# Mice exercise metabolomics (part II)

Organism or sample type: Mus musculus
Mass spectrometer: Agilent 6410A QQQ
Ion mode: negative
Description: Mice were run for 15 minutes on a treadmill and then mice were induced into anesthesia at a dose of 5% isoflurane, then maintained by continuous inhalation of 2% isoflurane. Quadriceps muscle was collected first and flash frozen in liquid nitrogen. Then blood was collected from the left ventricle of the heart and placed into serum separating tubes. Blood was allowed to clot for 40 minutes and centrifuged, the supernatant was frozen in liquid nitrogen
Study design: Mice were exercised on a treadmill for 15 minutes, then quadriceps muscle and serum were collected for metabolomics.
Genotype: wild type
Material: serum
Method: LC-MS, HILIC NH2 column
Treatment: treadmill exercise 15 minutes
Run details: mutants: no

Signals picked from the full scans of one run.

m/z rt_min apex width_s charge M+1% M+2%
143.109 18.23 9.3e2 31 - - -
406.008 18.25 8.3e2 6 - - -
298.072 18.27 3.2e3 6 1 12 -
520.926 18.27 1.1e3 9 - - -
766.156 18.27 9.8e2 6 1 35 -
516.891 18.27 8.4e2 10 - - -
194.907 18.30 1.5e3 19 - - -
136.941 18.32 1.3e3 8 - - -
503.281 18.32 8.3e2 9 - - -
214.918 18.33 8.7e2 7 - - -
325.023 18.35 2.2e3 7 1 26 -
176.048 18.35 1.1e3 36 - - -
329.096 18.35 8.1e2 12 - - -
143.109 18.37 9.4e2 19 - - -
233.925 18.38 2.0e3 17 - - -
274.054 18.38 1.6e3 17 - - -
339.033 18.38 1.3e3 6 - - -
214.915 18.38 1.1e3 16 - - -
330.080 18.38 9.1e2 10 - - -
170.906 18.38 8.4e2 10 - - -
60.995 18.38 8.4e2 29 - - -
249.040 18.40 3.1e3 16 - - -
197.810 18.40 2.1e3 21 - - -
336.898 18.40 1.2e3 9 - - -
209.937 18.40 1.1e3 18 - - -
843.385 18.40 8.7e2 9 - - -
366.891 18.40 8.2e2 18 - - -
234.922 18.42 1.9e3 11 - - -
162.843 18.42 1.4e3 12 - - -
327.018 18.42 1.1e3 17 - - -
325.021 18.43 2.4e3 14 - - -
160.843 18.43 1.5e3 19 - - -
339.038 18.45 1.5e3 11 - - -
261.061 18.45 1.4e3 17 - - -
345.093 18.45 1.3e3 17 - - -
387.000 18.45 8.1e2 22 - - -
234.924 18.47 2.3e3 9 - - -
136.938 18.47 1.8e3 23 - - -
248.045 18.47 1.1e3 19 - - -
488.284 18.47 8.1e2 24 - - -
249.037 18.48 2.4e3 11 - - -
489.280 18.48 1.5e3 19 - - -
662.159 18.50 2.2e3 8 1 27 -
292.893 18.50 1.3e3 20 - - -
285.099 18.50 9.6e2 24 - - -
331.104 18.50 9.0e2 15 - - -
115.078 18.50 8.8e2 39 - - -
268.904 18.50 8.5e2 17 - - -
196.913 18.50 8.2e2 12 - - -
310.902 18.52 1.3e3 17 - - -
255.824 18.52 1.3e3 15 - - -
209.934 18.52 1.1e3 12 - - -
211.932 18.52 8.8e2 15 - - -
364.892 18.53 1.4e3 19 - - -
312.911 18.53 8.3e2 29 - - -
134.900 18.58 1.2e3 8 - - -
157.125 18.60 1.4e3 42 - - -
425.094 18.63 3.3e3 13 - - -
347.208 18.63 9.9e2 18 - - -
433.297 18.63 9.7e2 22 - - -
147.031 18.67 3.0e3 12 - - -
87.011 18.67 3.0e3 11 - - -
301.016 18.67 2.5e3 13 - - -
539.070 18.67 1.1e3 10 - - -
131.001 18.67 9.2e2 12 - - -
300.018 18.67 8.1e2 11 - - -
196.037 18.68 1.1e3 12 - - -
371.977 18.68 1.0e3 12 - - -
424.100 18.68 1.0e3 11 - - -
445.012 18.68 9.5e2 6 - - -
579.030 18.70 1.8e3 8 - - -
420.983 18.70 1.4e3 7 - - -
154.997 18.70 1.3e3 11 - - -
302.911 18.70 1.2e3 7 - - -
134.038 18.70 1.1e3 10 - - -
199.045 18.70 9.0e2 9 - - -
1040.042 18.70 8.1e2 19 - - -
213.000 18.70 8.1e2 8 - - -
373.972 18.72 8.3e2 14 - - -
372.973 18.73 3.9e3 13 - - -
410.085 18.73 1.4e3 15 - - -
143.111 18.75 9.5e2 14 - - -
257.821 18.78 1.3e3 9 - - -
173.958 18.78 8.6e2 13 - - -
258.922 18.80 2.0e3 40 - - -
162.841 18.80 1.4e3 14 - - -
420.974 18.80 9.7e2 6 - - -
345.090 18.80 9.4e2 10 - - -
635.356 18.80 8.5e2 12 - - -
503.276 18.82 1.2e3 34 - - -
339.035 18.82 9.5e2 11 - - -
255.824 18.83 1.2e3 13 - - -
364.890 18.85 1.1e3 7 - - -
219.848 18.85 1.0e3 10 - - -
233.928 18.87 1.7e3 10 - - -
134.898 18.87 1.2e3 11 - - -
138.943 18.87 9.9e2 26 - - -
248.973 18.88 2.4e3 10 - - -
136.937 18.88 1.5e3 25 - - -
287.913 18.88 1.3e3 10 - - -
116.962 18.88 1.0e3 13 - - -
214.916 18.88 1.0e3 8 - - -
292.893 18.90 1.3e3 10 - - -
209.934 18.90 1.3e3 4 - - -
285.103 18.90 1.1e3 16 - - -
199.806 18.90 1.0e3 17 - - -
229.012 18.90 9.8e2 9 - - -
274.054 18.92 1.3e3 9 - - -
312.907 18.92 1.1e3 11 - - -
229.016 18.92 1.1e3 9 - - -
157.128 18.98 1.3e3 38 - - -
176.053 19.00 1.1e3 5 - - -
174.955 19.03 2.5e3 5 - - -
345.095 19.03 1.0e3 18 - - -
116.967 19.05 9.1e2 13 - - -
132.939 19.07 1.4e3 10 - - -
384.998 19.08 2.0e3 20 - - -
157.124 19.08 1.3e3 10 - - -
134.895 19.08 1.1e3 11 - - -
294.996 19.10 3.8e3 29 1 20 -
138.944 19.10 9.1e2 63 - - -
221.845 19.10 8.7e2 22 - - -
192.027 19.12 1.8e3 12 - - -
336.900 19.12 1.6e3 12 - - -
229.016 19.13 9.3e2 30 - - -
195.814 19.17 1.9e3 28 - - -
330.923 19.17 1.3e3 11 - - -
261.060 19.17 1.2e3 36 - - -
339.034 19.17 1.2e3 6 - - -
327.024 19.17 1.0e3 8 - - -
219.848 19.18 1.1e3 11 - - -
199.807 19.18 1.1e3 14 - - -
366.894 19.18 8.9e2 10 - - -
174.954 19.20 2.0e3 56 - - -
312.908 19.20 1.4e3 11 - - -
325.022 19.23 2.3e3 24 1 20 -
433.297 19.23 1.2e3 42 - - -
196.907 19.23 1.1e3 16 - - -
115.079 19.25 8.3e2 49 - - -
248.976 19.27 2.2e3 46 - - -
339.039 19.27 1.3e3 30 - - -
167.982 19.28 1.8e3 8 - - -
257.823 19.28 1.4e3 17 - - -
78.962 19.28 1.1e3 8 - - -
156.946 19.28 9.4e2 12 - - -
255.236 19.30 3.6e3 58 - - -
336.904 19.32 1.9e3 23 - - -
132.940 19.32 1.4e3 106 - - -
402.998 19.33 1.0e3 10 - - -
327.019 19.33 9.9e2 28 - - -
256.239 19.35 1.0e3 23 - - -
171.140 19.35 1.0e3 30 - - -
289.912 19.35 9.7e2 27 - - -
136.939 19.37 2.3e3 29 - - -
250.981 19.37 1.1e3 11 - - -
219.848 19.37 9.1e2 7 - - -
162.842 19.38 1.7e3 28 - - -
255.825 19.38 1.4e3 28 - - -
274.055 19.40 1.4e3 31 - - -
209.936 19.42 1.6e3 9 - - -
310.907 19.42 1.6e3 14 - - -
396.863 19.42 8.6e2 9 - - -
366.886 19.43 9.5e2 11 - - -
257.927 19.43 8.1e2 11 - - -
176.048 19.45 1.3e3 82 - - -
539.909 19.47 8.2e2 7 - - -
306.079 19.48 3.2e3 54 - - -
346.058 19.48 2.3e3 7 - - -
537.914 19.48 1.7e3 10 - - -
483.979 19.48 1.5e3 7 - - -
485.971 19.48 9.9e2 8 - - -
499.956 19.50 2.2e3 8 1 21 61
504.000 19.50 2.0e3 9 1 20 -
194.910 19.50 1.6e3 12 - - -
521.937 19.50 1.4e3 6 - - -
192.024 19.50 1.4e3 8 - - -
853.051 19.50 1.1e3 6 - - -
310.903 19.53 1.6e3 11 - - -
332.917 19.53 8.2e2 40 - - -
325.021 19.57 2.1e3 75 - - -
195.814 19.58 1.7e3 16 - - -
348.051 19.58 8.3e2 19 - - -
396.868 19.60 9.3e2 44 - - -
173.961 19.62 1.6e3 71 - - -
366.890 19.62 1.4e3 50 - - -
274.055 19.62 1.2e3 54 - - -
155.950 19.62 8.4e2 16 - - -
487.285 19.63 2.0e3 169 - - -
418.113 19.65 2.1e3 9 1 30 -
461.273 19.67 9.8e2 47 - - -
209.938 19.68 1.8e3 52 - - -
134.897 19.68 1.1e3 33 - - -
199.808 19.75 1.3e3 14 - - -
339.038 19.75 1.3e3 12 - - -
285.102 19.75 8.4e2 32 - - -
171.142 19.75 8.3e2 31 - - -
261.061 19.77 1.3e3 12 - - -
268.900 19.78 9.5e2 9 - - -
160.842 19.80 1.5e3 13 - - -
211.933 19.80 1.2e3 32 - - -
255.823 19.82 1.4e3 16 - - -
250.982 19.82 1.2e3 41 - - -
327.017 19.82 9.9e2 7 - - -
199.805 19.82 9.8e2 5 - - -
489.280 19.85 1.2e3 57 - - -
461.270 19.85 8.4e2 34 - - -
290.909 19.88 1.1e3 15 - - -
221.844 19.88 8.3e2 49 - - -
143.110 19.90 1.1e3 40 - - -
339.039 19.90 1.1e3 7 - - -
433.300 19.90 1.0e3 22 - - -
257.821 19.92 1.6e3 69 - - -
199.807 19.92 1.2e3 91 - - -
339.034 19.92 1.1e3 11 - - -
248.975 19.93 1.8e3 37 - - -
248.046 19.93 8.4e2 32 - - -
488.286 19.93 8.1e2 50 - - -
380.015 19.95 1.1e3 7 - - -
314.910 19.95 1.1e3 13 - - -
289.912 19.95 8.8e2 19 - - -
246.893 19.97 8.2e2 19 - - -
160.844 19.98 1.8e3 68 - - -
209.935 19.98 1.7e3 8 - - -
503.277 20.00 1.1e3 93 - - -
219.849 20.00 1.1e3 21 - - -
345.011 20.02 1.7e3 8 - - -
174.956 20.03 2.0e3 45 - - -
283.267 20.03 1.8e3 128 - - -
261.059 20.03 1.2e3 10 - - -
219.846 20.03 8.6e2 9 - - -
289.909 20.05 1.4e3 9 - - -
327.020 20.07 8.9e2 43 - - -
196.906 20.08 1.5e3 47 - - -
214.917 20.12 1.6e3 84 - - -
211.934 20.12 8.7e2 13 - - -
162.841 20.13 1.8e3 48 - - -
489.277 20.13 9.3e2 24 - - -
212.931 20.13 8.8e2 25 - - -
297.825 20.15 1.1e3 39 - - -
338.896 20.15 8.1e2 19 - - -
311.909 20.20 1.1e3 36 - - -
366.889 20.22 1.4e3 56 - - -
256.238 20.25 9.4e2 13 - - -
195.816 20.27 1.5e3 11 - - -
310.905 20.32 1.9e3 56 - - -
173.959 20.33 1.8e3 20 - - -
195.813 20.33 1.7e3 77 - - -
255.235 20.35 3.6e3 125 - - -
249.037 20.35 2.1e3 27 - - -
297.823 20.35 1.1e3 17 - - -
134.896 20.35 9.8e2 20 - - -
749.248 20.38 9.2e2 8 - - -
268.904 20.40 1.2e3 152 - - -
680.078 20.42 1.7e3 8 1 23 -
259.923 20.47 1.0e3 91 - - -
255.824 20.48 1.6e3 60 - - -
194.910 20.50 1.6e3 65 - - -
314.910 20.50 1.2e3 14 - - -
294.892 20.50 8.3e2 43 - - -
292.894 20.52 2.9e3 99 - - -
364.891 20.52 2.8e3 184 - - -
221.842 20.52 8.2e2 19 - - -
335.902 20.53 1.0e3 20 - - -
310.902 20.55 2.1e3 21 - - -
335.907 20.55 8.5e2 27 - - -
248.974 20.57 1.7e3 105 - - -
173.963 20.57 1.4e3 13 - - -
313.906 20.57 8.9e2 12 - - -
256.241 20.57 8.1e2 24 - - -
330.922 20.58 1.4e3 11 - - -
250.983 20.58 1.0e3 19 - - -
138.941 20.58 9.0e2 27 - - -
211.932 20.63 1.0e3 32 - - -
339.034 20.65 9.7e2 53 - - -
173.959 20.67 2.0e3 37 - - -
299.822 20.67 1.0e3 81 - - -
311.912 20.67 9.5e2 24 - - -
330.921 20.68 1.7e3 12 - - -
547.156 20.68 1.6e3 10 1 30 -
196.904 20.68 1.4e3 14 - - -
260.921 20.68 1.0e3 49 - - -
155.949 20.68 9.4e2 77 - - -
233.927 20.70 3.5e3 237 - - -
310.904 20.70 2.2e3 130 - - -
197.810 20.72 2.2e3 160 - - -
426.023 20.73 2.9e3 12 1 18 -
157.126 20.73 1.6e3 96 - - -
292.894 20.75 2.6e3 29 - - -
293.893 20.75 8.9e2 11 - - -
489.280 20.77 1.2e3 54 - - -
290.909 20.77 9.0e2 16 - - -
247.045 20.80 3.6e3 35 - - -
160.846 20.80 1.6e3 31 - - -
198.958 20.80 8.0e2 51 - - -
233.924 20.82 3.4e3 7 - - -
234.925 20.82 3.3e3 134 - - -
325.020 20.82 1.2e3 39 - - -
156.946 20.82 8.3e2 47 - - -
366.890 20.83 1.5e3 205 - - -
365.893 20.83 8.6e2 49 - - -
311.911 20.85 1.1e3 30 - - -
299.824 20.85 9.4e2 10 - - -
195.815 20.88 1.5e3 25 - - -
214.917 20.90 1.7e3 36 - - -
289.912 20.90 1.3e3 87 - - -
337.901 20.92 1.3e3 51 - - -
199.812 20.93 9.3e2 8 - - -
257.823 20.95 1.4e3 36 - - -
285.102 20.95 9.6e2 73 - - -
311.907 20.95 9.5e2 15 - - -
256.237 20.95 8.9e2 16 - - -
116.966 20.95 8.1e2 19 - - -
312.912 20.98 2.9e3 10 - - -
364.894 21.00 2.9e3 8 - - -
143.110 21.00 9.8e2 45 - - -
249.040 21.02 1.9e3 45 - - -
710.266 21.02 1.2e3 11 1 36 -
332.921 21.02 8.8e2 9 - - -
160.845 21.03 1.4e3 50 - - -
119.035 21.07 2.1e3 134 - - -
259.924 21.07 1.0e3 19 - - -
134.896 21.08 8.8e2 10 - - -
290.909 21.12 9.8e2 14 - - -
162.842 21.13 1.5e3 62 - - -
196.907 21.15 1.3e3 17 - - -
219.848 21.15 9.9e2 69 - - -
312.910 21.17 3.0e3 102 - - -
297.828 21.17 1.4e3 14 - - -
209.940 21.18 1.9e3 20 - - -
338.901 21.18 9.9e2 19 - - -
332.917 21.18 9.7e2 65 - - -
176.051 21.22 9.4e2 10 - - -
155.950 21.25 8.7e2 25 - - -
292.894 21.27 3.0e3 68 - - -
274.884 21.27 1.3e3 25 - - -
299.826 21.28 9.5e2 13 - - -
433.297 21.28 9.4e2 102 - - -
489.280 21.30 1.0e3 42 - - -
287.914 21.33 2.4e3 190 - - -
337.905 21.35 1.3e3 10 - - -
325.027 21.35 8.2e2 4 - - -
313.911 21.37 9.6e2 47 - - -
174.956 21.38 2.1e3 28 - - -
347.042 21.38 1.1e3 29 - - -
208.074 21.38 1.0e3 59 - - -
259.927 21.38 1.0e3 15 - - -
199.811 21.38 9.0e2 6 - - -
311.915 21.40 1.0e3 6 - - -
314.907 21.42 1.6e3 83 - - -
332.918 21.42 9.9e2 29 - - -
365.896 21.42 9.6e2 10 - - -
234.927 21.45 3.2e3 14 - - -
294.999 21.45 9.6e2 12 - - -
219.847 21.45 9.4e2 21 - - -
193.059 21.45 9.2e2 39 - - -
199.807 21.48 9.7e2 5 - - -
274.880 21.48 8.8e2 8 - - -
255.825 21.50 1.2e3 10 - - -
503.278 21.50 1.0e3 45 - - -
260.920 21.50 9.7e2 5 - - -
234.924 21.52 3.2e3 51 - - -
283.266 21.52 1.7e3 61 - - -
196.906 21.55 1.5e3 76 - - -
221.845 21.55 8.2e2 33 - - -
196.910 21.57 1.2e3 16 - - -
338.900 21.58 9.5e2 34 - - -
208.072 21.58 8.7e2 11 - - -
352.861 21.58 8.3e2 45 - - -
132.943 21.62 1.0e3 11 - - -
233.925 21.65 3.4e3 19 - - -
311.910 21.67 1.3e3 34 - - -
503.283 21.67 9.3e2 9 - - -
505.989 21.68 2.2e3 9 1 17 -
143.109 21.68 8.5e2 13 - - -
255.827 21.70 1.2e3 20 - - -
260.920 21.70 1.0e3 25 - - -
306.081 21.72 2.2e3 10 - - -
249.039 21.72 1.5e3 82 - - -
132.938 21.73 1.1e3 20 - - -
162.841 21.75 1.4e3 141 - - -
440.875 21.75 1.0e3 68 - - -
313.909 21.75 9.1e2 6 - - -
311.914 21.78 1.1e3 6 - - -
173.960 21.80 2.1e3 75 - - -
197.813 21.80 1.6e3 12 - - -
314.910 21.80 1.3e3 13 - - -
285.101 21.80 9.1e2 21 - - -
195.813 21.82 1.7e3 88 - - -
194.909 21.82 1.4e3 29 - - -
290.906 21.82 8.4e2 13 - - -
208.074 21.83 8.4e2 44 - - -
143.112 21.83 8.1e2 14 - - -
259.922 21.85 1.1e3 27 - - -
294.995 21.87 8.9e2 23 - - -
314.906 21.88 1.7e3 20 - - -
156.948 21.90 1.3e3 45 - - -
335.905 21.92 1.5e3 61 - - -
193.056 21.92 8.2e2 8 - - -
214.917 21.93 1.6e3 60 - - -
314.910 21.93 1.4e3 13 - - -
